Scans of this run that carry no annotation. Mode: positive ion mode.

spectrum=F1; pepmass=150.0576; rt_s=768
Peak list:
77.0407;5
84.9588;6
105.0346;100
105.0725;6
106.0358;13
109.0288;5
122.0183;12
140.0427;6
145.9841;4

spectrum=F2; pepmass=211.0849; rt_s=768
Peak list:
84.9601;4
105.0340;39
106.0327;5
136.0783;4
141.0338;4
149.0589;100
150.0669;12
158.9725;3
192.1045;4
193.0883;4
199.9101;3

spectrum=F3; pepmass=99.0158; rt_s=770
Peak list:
87.0035;100
88.0236;15
96.0093;45
99.0139;11

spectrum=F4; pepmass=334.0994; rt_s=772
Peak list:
105.0343;8
149.0596;100
150.0624;15

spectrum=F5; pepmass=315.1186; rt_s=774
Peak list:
105.0337;13
149.0594;100
150.0620;11

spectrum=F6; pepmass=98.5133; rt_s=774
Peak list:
77.9990;7
81.0386;8
81.0668;4
87.0046;100
90.9479;15
95.9799;9
96.0085;48

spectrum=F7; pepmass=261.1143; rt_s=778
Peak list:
102.9479;90
137.1005;100
152.9663;53
180.9569;93
188.9984;57
204.9920;83
207.0526;67
210.9660;63
232.9935;83
233.0327;90
245.1492;67
245.2285;87

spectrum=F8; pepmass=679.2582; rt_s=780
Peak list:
102.0225;4
280.9130;3
334.6824;3
337.1020;54
338.1106;15
347.0139;3
364.2994;4
365.1345;100
366.1376;16
367.1411;10
409.8966;5
420.8485;4
453.2724;3
532.9426;3
597.9566;3
623.7612;4

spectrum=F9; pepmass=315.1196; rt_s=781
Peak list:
105.0321;11
149.0595;100
150.0616;12

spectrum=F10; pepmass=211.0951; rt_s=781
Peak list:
105.0326;36
106.0360;4
125.0238;3
125.0799;3
149.0596;100
150.0647;11
151.0679;3
193.1227;4
206.9369;3
211.0914;7

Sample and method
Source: Homo sapiens
Acquired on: maXis
Sample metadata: material: feces
Study: Danone fermentation study
Tags: fecal, fermentation, fermented foods
